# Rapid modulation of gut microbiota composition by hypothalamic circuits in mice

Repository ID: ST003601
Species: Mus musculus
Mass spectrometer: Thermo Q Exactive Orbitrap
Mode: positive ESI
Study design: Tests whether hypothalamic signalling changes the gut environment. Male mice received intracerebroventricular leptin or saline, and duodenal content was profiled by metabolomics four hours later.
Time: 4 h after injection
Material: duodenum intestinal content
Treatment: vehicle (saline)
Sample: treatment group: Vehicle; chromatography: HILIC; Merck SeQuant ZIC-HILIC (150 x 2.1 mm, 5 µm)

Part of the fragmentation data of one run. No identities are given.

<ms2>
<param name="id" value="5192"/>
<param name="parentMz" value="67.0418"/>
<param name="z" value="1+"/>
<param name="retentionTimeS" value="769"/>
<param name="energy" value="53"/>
<peak_mz>58.491 62.733</peak_mz>
<relInt>904 999</relInt>
</ms2>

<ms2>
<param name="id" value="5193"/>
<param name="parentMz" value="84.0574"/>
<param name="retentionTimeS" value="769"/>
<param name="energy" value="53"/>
<peak_mz>56.050 56.060 59.035</peak_mz>
<relInt>999 649 566</relInt>
</ms2>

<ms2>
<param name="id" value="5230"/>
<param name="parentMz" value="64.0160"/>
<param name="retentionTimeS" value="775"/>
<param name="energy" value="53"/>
<peak_mz>58.306 64.018</peak_mz>
<relInt>435 999</relInt>
</ms2>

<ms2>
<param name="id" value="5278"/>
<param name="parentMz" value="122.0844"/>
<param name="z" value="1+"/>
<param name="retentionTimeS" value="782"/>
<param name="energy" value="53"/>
<peak_mz>54.810 59.068 70.014 75.690 77.091 86.696</peak_mz>
<relInt>57 413 66 64 999 66</relInt>
</ms2>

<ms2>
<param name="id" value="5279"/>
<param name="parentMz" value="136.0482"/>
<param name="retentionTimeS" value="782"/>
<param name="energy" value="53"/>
<peak_mz>67.029 91.054 94.040 119.035</peak_mz>
<relInt>260 443 207 999</relInt>
</ms2>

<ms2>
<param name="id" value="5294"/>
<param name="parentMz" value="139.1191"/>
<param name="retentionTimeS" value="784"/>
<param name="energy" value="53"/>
<peak_mz>74.087 92.110</peak_mz>
<relInt>86 999</relInt>
</ms2>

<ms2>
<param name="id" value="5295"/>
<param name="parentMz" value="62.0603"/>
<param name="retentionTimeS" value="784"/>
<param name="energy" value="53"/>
<peak_mz>52.828 62.060</peak_mz>
<relInt>35 999</relInt>
</ms2>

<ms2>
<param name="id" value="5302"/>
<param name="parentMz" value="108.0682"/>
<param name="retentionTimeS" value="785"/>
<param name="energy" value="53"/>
<peak_mz>54.411 63.000 64.122 67.679 87.125 91.728</peak_mz>
<relInt>675 999 848 654 763 815</relInt>
</ms2>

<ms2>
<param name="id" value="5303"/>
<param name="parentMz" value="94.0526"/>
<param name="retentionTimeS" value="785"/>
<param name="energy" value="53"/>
<peak_mz>52.018 62.117 76.358 78.084</peak_mz>
<relInt>999 446 462 488</relInt>
</ms2>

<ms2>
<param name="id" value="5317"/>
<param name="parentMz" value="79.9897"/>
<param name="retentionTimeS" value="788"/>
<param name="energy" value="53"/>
<peak_mz>51.195 59.073 74.817</peak_mz>
<relInt>999 874 929</relInt>
</ms2>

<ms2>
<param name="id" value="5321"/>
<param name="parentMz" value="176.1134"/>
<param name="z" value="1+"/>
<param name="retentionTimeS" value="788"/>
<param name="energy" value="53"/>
<peak_mz>70.065 85.075 98.078 101.069 111.081 129.105 159.076 176.114</peak_mz>
<relInt>91 41 73 86 390 999 48 46</relInt>
</ms2>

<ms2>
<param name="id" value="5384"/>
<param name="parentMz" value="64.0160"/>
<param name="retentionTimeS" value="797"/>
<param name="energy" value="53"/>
<peak_mz>62.192 64.018</peak_mz>
<relInt>320 999</relInt>
</ms2>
